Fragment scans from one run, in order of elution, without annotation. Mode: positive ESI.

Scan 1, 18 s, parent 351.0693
98.976 (5), 143.019 (5), 157.035 (10), 158.997 (5), 170.997 (11), 173.030 (7), 177.007 (6), 189.007 (14), 189.022 (6), 191.041 (5), 207.017 (10), 213.007 (10), 219.017 (7), 231.015 (6), 231.037 (16), 249.028 (6), 256.983 (7), 261.028 (5), 270.035 (6), 283.020 (6), 291.058 (5), 351.070 (100)

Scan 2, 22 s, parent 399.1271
131.905 (4), 158.996 (27), 170.997 (12), 176.782 (5), 177.007 (14), 180.975 (13), 189.007 (7), 198.986 (72), 201.008 (6), 210.985 (6), 216.997 (18), 219.018 (26), 228.996 (12), 237.028 (6), 240.995 (17), 249.029 (8), 259.006 (10), 279.038 (22), 301.015 (52), 319.022 (16), 399.126 (100)

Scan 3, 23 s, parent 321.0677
155.019 (5), 163.028 (4), 173.030 (4), 177.007 (9), 201.007 (10), 201.024 (58), 213.025 (16), 218.956 (6), 219.035 (100), 231.036 (16), 242.052 (4), 249.046 (7)

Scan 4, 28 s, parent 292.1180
70.065 (6), 122.060 (100), 123.044 (8), 123.068 (28), 130.050 (4), 139.039 (8), 140.071 (9), 144.102 (6), 171.065 (23), 246.112 (9), 246.134 (16), 260.093 (26), 274.106 (10), 274.132 (5), 277.095 (5), 292.116 (78)

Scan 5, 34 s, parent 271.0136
56.965 (11), 109.029 (5), 128.107 (9), 131.002 (6), 133.017 (10), 139.050 (4), 151.028 (11), 154.942 (9), 156.011 (8), 169.050 (12), 170.057 (23), 172.953 (16), 189.044 (16), 191.059 (100), 209.069 (28), 229.050 (6), 253.156 (4)

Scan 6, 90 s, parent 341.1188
81.947 (4), 92.066 (4), 323.146 (9), 341.119 (100)

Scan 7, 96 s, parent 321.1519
84.899 (4), 208.752 (5), 303.142 (100)

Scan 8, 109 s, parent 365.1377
68.976 (5), 117.880 (7), 347.168 (48), 365.136 (100)

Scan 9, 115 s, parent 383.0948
82.941 (6), 122.040 (6), 383.094 (100)

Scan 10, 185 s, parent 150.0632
105.033 (21), 106.037 (70), 150.063 (100)

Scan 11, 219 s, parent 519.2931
59.050 (10), 89.060 (20), 95.049 (10), 99.942 (5), 106.897 (6), 107.086 (14), 109.065 (8), 125.059 (6), 125.096 (17), 133.086 (8), 133.102 (8), 149.095 (8), 250.046 (6), 271.247 (7), 487.205 (7), 519.289 (100)

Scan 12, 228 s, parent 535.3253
52.951 (5), 59.050 (9), 68.964 (6), 81.070 (8), 87.045 (7), 91.903 (8), 93.070 (9), 95.049 (9), 107.086 (7), 123.042 (7), 125.096 (13), 135.080 (8), 137.060 (14), 251.123 (9), 269.738 (9), 297.230 (7), 379.208 (16), 434.097 (7), 451.428 (8), 535.321 (100)

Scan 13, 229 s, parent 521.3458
67.055 (49), 89.060 (81), 91.904 (61), 93.070 (53), 95.086 (59), 99.044 (83), 99.080 (69), 107.085 (84), 109.065 (55), 109.101 (77), 119.085 (49), 121.101 (48), 123.080 (55), 125.096 (96), 127.112 (49), 133.086 (56), 135.117 (62), 137.095 (62), 149.060 (55), 163.112 (62), 405.227 (82), 463.299 (100)

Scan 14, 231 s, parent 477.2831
59.050 (7), 71.050 (9), 81.010 (6), 81.070 (11), 90.048 (7), 95.049 (7), 95.085 (9), 99.044 (13), 107.086 (13), 119.086 (8), 121.101 (12), 123.081 (13), 125.096 (11), 127.112 (9), 149.059 (8), 155.106 (7), 159.117 (11), 163.112 (7), 187.112 (7), 207.138 (7), 217.863 (6), 477.286 (100)

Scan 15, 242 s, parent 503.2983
79.054 (5), 83.050 (8), 89.060 (6), 93.070 (5), 95.049 (9), 95.086 (9), 103.112 (5), 107.086 (9), 109.065 (7), 109.101 (10), 119.086 (9), 121.065 (7), 123.081 (7), 125.096 (15), 127.112 (6), 133.101 (10), 145.101 (9), 163.113 (9), 284.697 (6), 358.876 (6), 379.236 (6), 503.300 (100)

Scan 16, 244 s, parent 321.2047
71.050 (9), 81.070 (14), 91.054 (6), 95.049 (15), 95.086 (8), 105.070 (6), 107.085 (8), 109.065 (8), 117.070 (6), 119.086 (6), 121.065 (10), 131.086 (7), 143.086 (13), 147.081 (9), 155.086 (6), 157.101 (11), 159.117 (10), 163.112 (7), 183.117 (7), 201.127 (11), 303.196 (7), 321.204 (100)

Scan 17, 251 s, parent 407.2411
71.049 (6), 81.070 (6), 83.050 (6), 93.070 (8), 95.086 (10), 107.086 (11), 109.065 (7), 109.101 (6), 125.096 (6), 127.076 (5), 127.112 (11), 135.081 (9), 145.101 (7), 153.091 (7), 155.107 (6), 159.116 (5), 161.096 (6), 163.112 (6), 243.059 (10), 333.203 (7), 375.200 (12), 407.238 (100)

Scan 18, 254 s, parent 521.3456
59.050 (9), 71.049 (6), 81.070 (7), 93.070 (6), 95.049 (8), 95.086 (10), 105.070 (7), 107.086 (13), 119.085 (11), 121.065 (6), 121.102 (8), 125.096 (13), 127.112 (9), 133.101 (8), 135.080 (7), 137.096 (6), 139.111 (6), 141.091 (7), 143.107 (6), 155.106 (7), 193.123 (6), 521.351 (100)

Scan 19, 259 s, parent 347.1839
67.055 (6), 81.070 (8), 93.070 (8), 95.086 (11), 105.034 (7), 105.070 (11), 107.086 (12), 109.101 (8), 119.086 (8), 121.101 (12), 131.086 (6), 133.101 (10), 135.117 (11), 147.117 (10), 149.060 (12), 159.117 (7), 169.101 (7), 181.050 (7), 203.180 (13), 329.212 (7), 329.249 (8), 347.183 (100)

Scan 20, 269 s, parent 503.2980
71.050 (11), 80.075 (10), 89.060 (21), 93.070 (12), 95.086 (15), 105.070 (12), 107.085 (21), 109.065 (16), 109.101 (17), 119.086 (14), 125.096 (27), 127.112 (17), 133.101 (19), 135.080 (15), 143.107 (11), 145.101 (14), 149.095 (12), 159.117 (11), 445.295 (19), 467.311 (14), 500.261 (11), 503.291 (100)

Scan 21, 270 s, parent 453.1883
58.084 (3), 67.055 (8), 69.070 (7), 81.070 (10), 91.054 (4), 91.905 (6), 93.070 (6), 95.050 (4), 95.086 (7), 107.086 (6), 109.101 (13), 111.849 (4), 121.101 (7), 125.096 (10), 135.080 (4), 145.101 (6), 151.113 (6), 157.101 (4), 159.117 (4), 163.112 (5), 193.882 (4), 453.190 (100)

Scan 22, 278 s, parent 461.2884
55.055 (11), 83.049 (9), 85.065 (9), 91.904 (9), 93.070 (11), 95.086 (17), 99.044 (8), 107.085 (16), 109.101 (10), 111.081 (9), 121.101 (11), 123.081 (10), 125.096 (20), 133.101 (9), 137.096 (11), 145.101 (13), 147.118 (8), 149.059 (10), 171.117 (11), 221.152 (8), 230.248 (11), 461.285 (100)

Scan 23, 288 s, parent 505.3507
69.070 (7), 79.055 (7), 81.070 (12), 93.070 (7), 95.050 (7), 95.086 (13), 105.070 (9), 107.086 (16), 109.065 (9), 109.101 (12), 119.086 (9), 125.096 (10), 127.112 (15), 133.101 (7), 145.101 (7), 149.133 (6), 155.106 (11), 157.101 (8), 213.163 (6), 380.227 (8), 487.338 (15), 505.357 (100)

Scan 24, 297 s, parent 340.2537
57.070 (3), 81.070 (2), 130.026 (2), 141.977 (2), 257.307 (2), 275.127 (2), 298.275 (4), 340.254 (100)

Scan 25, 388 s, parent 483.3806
57.070 (12), 59.050 (7), 71.086 (12), 76.892 (6), 81.070 (8), 89.060 (11), 97.101 (8), 121.065 (7), 191.180 (10), 233.154 (8), 393.090 (7), 446.808 (6), 462.806 (7), 483.381 (100)

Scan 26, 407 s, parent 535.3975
195.099 (23), 235.131 (8), 335.220 (40), 462.113 (5), 535.401 (100)

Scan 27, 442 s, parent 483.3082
58.950 (3), 59.050 (19), 70.988 (4), 117.092 (5), 483.308 (100)

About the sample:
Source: Homo sapiens
MS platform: Q Exactive
Sample: method: C18 reverse phase, positive ESI, Q Exactive; clinical group: Staphylococcus aureus device infection; time: day 19; treatment: bacteriophage therapy with antibiotics; extract: ethanol-water (1:1); material: skin swab
Dataset: Bacteriophage
Accession: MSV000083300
